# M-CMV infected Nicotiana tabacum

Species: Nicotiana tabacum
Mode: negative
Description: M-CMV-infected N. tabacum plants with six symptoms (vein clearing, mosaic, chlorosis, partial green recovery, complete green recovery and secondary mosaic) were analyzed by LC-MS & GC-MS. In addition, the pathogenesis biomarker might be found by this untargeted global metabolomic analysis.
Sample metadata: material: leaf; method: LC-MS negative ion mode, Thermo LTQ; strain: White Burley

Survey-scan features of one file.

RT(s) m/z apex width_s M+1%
188 315.0 1.4e3 9 -
188 449.1 1.4e3 9 -
188 409.3 1.3e3 2 29
188 999.5 1.3e3 4 -
188 775.2 1.2e3 3 -
188 425.2 1.1e3 3 -
188 452.9 1.0e3 2 46
188 426.3 1.0e3 2 -
188 176.5 7.8e2 4 -
188 483.2 7.3e2 5 -
188 471.2 6.8e2 9 -
189 385.3 3.4e3 2 -
189 448.4 1.8e3 2 -
189 904.4 1.1e3 2 -
189 835.2 1.0e3 2 -
189 566.5 8.9e2 2 -
189 427.2 7.2e2 6 -
189 593.2 7.0e2 2 -
189 261.3 6.2e2 4 -
189 393.2 6.0e2 16 -
189 365.4 5.9e2 3 -
189 567.4 5.7e2 3 -
189 361.3 2.4e3 3 24
189 390.5 6.5e2 4 -
190 90.2 2.6e3 13 -
190 630.1 2.4e3 2 56
190 632.1 2.0e3 2 -
190 480.4 1.3e3 4 -
190 366.3 1.2e3 3 28
190 629.4 1.1e3 3 -
190 628.1 1.1e3 4 -
190 716.3 1.5e3 3 -
190 435.3 1.1e3 7 -
190 428.5 1.0e3 5 -
190 527.3 8.7e2 2 49
190 888.3 8.7e2 2 -
190 515.3 8.2e2 4 -
190 642.2 8.2e2 4 46
190 601.3 8.2e2 4 -
190 872.6 7.1e2 3 -
190 442.3 6.6e2 3 -
190 344.1 6.4e2 4 -
190 851.4 6.4e2 5 -
190 374.1 6.2e2 3 -
190 371.3 5.9e2 4 -
190 768.0 4.3e3 2 30
190 507.0 3.9e3 2 -
190 770.1 3.5e3 2 -
190 511.0 3.4e3 1 16
190 287.8 3.3e3 2 -
190 289.9 3.3e3 2 -
190 998.8 3.0e3 2 -
190 752.0 3.0e3 2 41
190 280.1 2.5e3 2 -
190 329.1 2.5e3 2 31
190 754.1 2.4e3 2 72
190 327.2 1.9e3 3 -
190 307.0 1.7e3 2 -
190 996.8 1.6e3 3 -
190 279.4 1.6e3 3 -
190 305.1 1.6e3 3 -
190 429.2 1.5e3 7 -
190 417.4 1.0e3 3 -
190 712.3 9.5e2 2 -
190 774.0 9.2e2 3 -
190 676.3 9.2e2 2 -
190 996.4 8.8e2 4 -
190 820.3 7.2e2 6 -
190 559.1 7.2e2 4 -
190 817.4 7.1e2 4 -
190 342.0 6.8e2 2 -
190 750.1 6.8e2 2 -
190 282.1 6.7e2 3 -
190 818.6 6.7e2 9 -
190 391.3 6.0e2 5 -
191 710.2 2.8e3 2 24
191 765.9 2.2e3 3 -
191 708.2 1.7e3 2 -
191 709.2 1.7e3 3 -
191 289.0 1.6e3 3 -
191 805.4 1.5e3 2 -
191 424.2 1.4e3 3 -
191 663.3 1.2e3 2 37
191 422.2 1.1e3 3 -
191 316.1 8.0e2 3 -
191 633.1 7.8e2 2 49
191 631.1 7.0e2 4 -
191 525.3 6.0e2 4 -
191 226.2 3.1e3 2 -
191 837.4 2.8e3 3 37
191 228.2 1.5e3 4 -
191 821.4 1.2e3 4 -
191 861.4 1.0e3 3 48
191 350.2 1.0e3 2 35
191 586.4 5.6e2 5 -
192 465.1 4.9e3 7 -
192 725.4 4.0e3 2 44
192 457.1 1.8e3 2 -
192 902.1 9.6e2 2 -
192 419.2 9.3e2 6 -
192 543.3 8.2e2 4 -
192 311.2 6.8e2 4 -
192 449.3 1.9e3 3 -
192 487.4 6.9e2 10 -
193 405.1 1.9e3 2 28
193 313.1 1.3e3 3 -
193 206.4 1.2e3 5 -
193 475.3 9.0e2 3 -
193 265.1 6.8e2 8 -
193 467.3 3.3e3 2 32
193 684.4 3.1e3 3 53
193 765.1 1.9e3 2 -
193 192.3 1.3e3 2 -
193 921.1 9.4e2 3 -
193 275.2 7.7e2 3 -
193 539.3 6.7e2 5 -
193 314.2 6.2e2 8 -
193 501.1 5.7e2 7 -
194 403.4 1.7e3 4 -
194 399.1 1.7e3 2 -
194 983.4 1.2e3 3 80
194 411.3 8.4e2 3 -
194 759.4 8.2e2 2 -
194 581.1 7.6e2 8 -
194 760.3 7.1e2 3 -
194 657.3 3.2e3 2 -
194 403.1 2.5e3 3 -
194 720.4 2.2e3 3 58
194 736.3 1.3e3 4 47
194 742.4 7.5e2 4 -
194 758.3 7.3e2 3 -
194 595.2 7.0e2 6 -
194 761.2 5.8e2 4 -
194 981.2 5.7e2 5 -
195 573.1 4.3e3 4 24
195 557.2 2.5e3 4 35
195 466.2 1.4e3 6 -
195 596.3 1.2e3 3 -
195 267.1 1.2e3 6 -
195 595.4 9.6e2 4 -
195 693.4 8.7e2 6 -
195 413.3 1.9e3 5 -
195 819.3 1.5e3 3 56
195 730.4 1.3e3 3 -
195 815.2 6.6e2 6 -
196 451.3 4.4e3 4 25
196 871.4 3.2e3 5 42
196 585.0 2.5e3 3 37
196 96.2 2.1e3 10 -
196 373.2 1.5e3 5 34
196 480.3 1.4e3 3 27
196 688.5 7.0e2 10 -
196 579.2 6.4e2 7 -
196 435.4 5.8e2 6 -
196 541.2 5.7e2 16 -
196 382.2 1.1e3 5 -
196 670.3 1.0e3 2 55
197 855.4 9.8e2 4 76
197 342.2 8.4e2 3 -
197 447.3 6.9e2 4 -
197 663.3 2.5e3 2 -
197 453.2 9.8e2 4 -
197 285.3 8.7e2 3 -
197 791.4 7.2e2 2 -
198 425.3 1.5e3 2 36
198 383.2 1.3e3 4 -
198 369.3 9.4e2 3 -
198 414.3 6.2e2 6 -
198 384.2 6.1e2 4 -
198 272.1 6.1e2 6 -
198 500.2 5.7e2 6 -
198 687.3 2.4e3 3 -
198 339.1 1.0e3 4 34
198 538.2 8.8e2 3 -
198 372.5 8.3e2 9 -
198 703.4 6.4e2 9 -
198 689.4 6.0e2 6 -
198 534.4 5.8e2 5 -
198 691.3 5.6e2 5 -
199 521.1 2.4e3 2 -
199 317.1 1.8e3 3 -
199 429.1 1.5e3 3 32
199 836.7 9.8e2 6 -
199 493.4 8.4e2 3 -
199 319.5 6.3e2 4 -
199 885.3 5.9e2 12 -
199 888.3 5.7e2 6 -
199 533.3 5.6e2 4 -
199 381.2 4.7e3 3 -
199 680.8 2.0e3 2 38
199 401.1 1.4e3 3 -
199 410.3 7.8e2 4 -
199 455.3 7.8e2 4 -
199 355.2 7.1e2 8 -
199 379.2 6.6e2 7 -
199 461.3 6.5e2 11 -
200 160.2 1.2e3 14 -
200 282.4 6.3e2 9 -
201 146.0 4.7e3 28 -
201 686.4 3.0e3 5 -
201 720.4 8.2e2 2 -
201 843.3 6.8e2 3 -
201 883.6 6.4e2 5 -
201 299.1 1.3e3 4 -
201 208.1 1.2e3 4 -
201 809.4 1.0e3 4 53
201 236.2 8.8e2 3 -
201 331.2 8.4e2 4 -
201 366.3 6.7e2 6 -
202 322.2 1.2e3 2 -
202 835.2 1.0e3 4 -
202 441.4 9.6e2 3 -
202 395.2 2.6e3 2 -
202 520.9 2.6e3 3 47
202 652.4 6.8e2 3 -
202 266.5 6.8e2 8 -
202 870.5 6.7e2 5 -
202 814.2 6.7e2 4 -
203 431.2 2.5e3 2 25
203 206.3 1.8e3 5 -
203 813.1 8.0e2 4 -
203 295.2 7.9e2 8 -
203 359.2 6.6e2 5 -
203 170.1 1.8e3 19 -
203 953.3 1.7e3 5 -
203 805.2 1.6e3 2 -
203 314.4 8.4e2 3 -
203 861.4 7.8e2 3 60
203 436.6 6.1e2 6 -
203 952.7 5.9e2 5 -
203 902.4 5.6e2 9 -
204 439.3 2.9e3 4 29
204 223.0 1.7e3 21 -
204 825.4 1.2e3 3 -
204 833.4 6.5e2 4 -
204 176.2 6.1e2 6 -
204 349.0 6.1e2 5 -
204 240.1 5.9e2 4 -
204 509.4 5.8e2 10 -
204 315.1 9.9e2 14 -
205 469.4 5.8e2 7 -
205 422.3 1.7e3 4 -
205 979.3 1.3e3 4 70
205 648.5 1.0e3 3 -
205 954.3 9.8e2 7 -
205 479.3 8.2e2 8 -
205 463.3 8.1e2 9 -
205 301.2 7.5e2 7 -
205 842.3 5.6e2 5 -
206 243.1 4.0e3 4 -
206 905.0 1.6e3 4 -
206 297.3 1.5e3 4 -
206 373.1 1.4e3 5 -
206 459.4 1.3e3 3 47
206 920.4 1.2e3 2 -
206 615.1 1.0e3 2 -
206 460.5 1.0e3 2 -
206 889.3 7.2e2 5 -
206 345.2 5.8e2 5 -
206 245.1 3.6e3 2 -
206 619.1 1.9e3 3 -
206 965.3 1.3e3 3 49
206 532.3 1.3e3 3 -
206 263.2 9.8e2 3 -
206 82.5 8.9e2 5 -
206 473.0 7.6e2 4 -
206 644.5 6.9e2 3 -
206 259.0 6.5e2 6 -
206 471.2 6.0e2 14 -
207 532.9 2.7e3 2 -
207 490.6 2.4e3 2 -
207 341.3 1.8e3 2 -
207 264.3 1.4e3 3 -
207 907.2 8.6e2 6 -
207 494.9 8.5e2 6 -
207 419.4 7.0e2 14 -
207 343.3 2.7e3 2 -
207 852.3 2.2e3 2 -
207 453.3 1.5e3 3 -
207 934.2 1.5e3 2 46
207 520.3 1.4e3 4 -
207 331.2 1.2e3 2 -
207 949.1 1.2e3 2 34
207 569.3 1.1e3 2 -
207 307.3 9.3e2 7 -
207 555.1 9.2e2 2 -
207 492.1 9.1e2 4 -
207 487.5 9.0e2 5 -
207 914.2 7.3e2 3 -
207 903.4 6.2e2 6 -
207 956.2 6.2e2 2 -
207 605.3 6.1e2 5 -
208 477.1 3.9e3 2 27
208 775.4 3.6e3 2 34
208 539.0 3.2e3 2 40
208 402.1 3.0e3 2 -
208 709.4 2.5e3 5 -
208 369.2 2.4e3 2 34
208 404.2 2.2e3 2 -
208 220.3 1.7e3 8 -
208 521.0 1.3e3 2 -
208 517.4 1.3e3 3 -
208 814.3 9.9e2 2 43
208 203.1 7.7e2 6 -
208 561.1 7.4e2 5 57
208 826.4 7.2e2 3 -
208 387.2 1.9e3 3 38
208 700.5 1.4e3 2 -
208 385.2 1.2e3 2 -
208 492.6 1.1e3 3 -
208 523.0 6.3e2 6 -
208 877.4 5.9e2 9 -
208 537.3 5.7e2 15 -
209 142.2 3.6e3 3 -
209 891.1 3.4e3 2 52
209 803.4 2.2e3 3 60
209 417.2 1.4e3 2 -
209 252.2 1.1e3 3 -
209 576.8 6.8e2 3 -
209 627.4 6.2e2 5 -
209 519.1 2.9e3 4 -
209 96.2 1.7e3 12 -
209 514.4 1.4e3 2 49
209 710.4 9.9e2 5 -
209 258.5 8.0e2 7 -
209 339.3 7.3e2 3 -
209 280.5 5.9e2 4 -
210 381.2 1.2e3 3 37
210 425.2 1.0e3 4 -
210 600.3 9.5e2 3 -
210 587.2 7.7e2 4 39
210 525.2 7.4e2 3 42
210 678.3 6.5e2 5 -
210 661.3 6.4e2 3 -
210 522.0 6.4e2 5 -
210 473.1 9.6e2 4 -
211 666.4 8.6e2 2 59
211 625.2 7.9e2 4 62
211 319.5 7.7e2 6 -
211 484.3 6.8e2 2 -
211 312.9 6.6e2 3 -
211 549.3 4.8e3 3 30
211 505.4 1.7e3 2 44
211 612.2 1.5e3 3 55
211 442.2 8.5e2 3 -
211 611.5 7.2e2 6 -
211 282.6 5.7e2 4 -
212 486.4 3.0e3 3 -
212 457.0 2.5e3 3 -
212 456.5 2.4e3 3 -
212 371.2 2.0e3 2 -
212 299.2 2.0e3 2 -
212 154.1 1.6e3 3 -
212 585.1 1.5e3 3 -
212 372.4 8.5e2 7 -
212 841.4 6.4e2 2 -
212 259.0 6.4e2 10 -
212 449.2 4.9e3 2 29
212 479.4 6.1e2 4 -
212 654.1 6.0e2 4 -
213 819.3 2.0e3 3 61
213 591.3 1.6e3 2 44
213 195.0 1.3e3 3 -
213 263.1 7.4e2 2 -
214 369.1 2.7e3 3 32
214 839.4 2.1e3 3 54
214 241.0 1.9e3 3 -
214 411.1 1.8e3 4 -
214 538.9 1.1e3 4 53
214 82.4 1.1e3 4 -
214 272.4 7.8e2 14 -
214 821.4 4.4e3 3 39
214 355.2 1.9e3 3 30
214 643.4 1.6e3 3 50
214 286.2 9.3e2 3 -
214 573.5 9.1e2 3 -
214 509.5 8.7e2 3 -
214 324.9 6.2e2 6 -
215 169.1 4.6e3 2 -
215 431.4 3.2e3 3 -
215 585.0 3.0e3 3 29
215 731.2 1.7e3 4 40
215 215.1 1.4e3 7 -
215 507.4 1.3e3 4 47
215 574.7 7.4e2 5 -
215 730.6 7.0e2 7 -
215 691.3 6.1e2 11 -
215 905.1 3.9e3 2 56
215 430.3 1.2e3 3 -
215 551.4 8.0e2 8 -
215 785.4 6.9e2 3 -
215 461.1 6.0e2 4 -
216 239.1 3.4e3 3 22
216 90.2 2.9e3 25 -
216 519.2 2.4e3 3 -
216 250.9 2.0e3 11 -
216 518.1 1.4e3 5 -
216 652.3 8.3e2 2 -
216 826.3 7.0e2 3 -
216 560.6 5.9e2 8 -
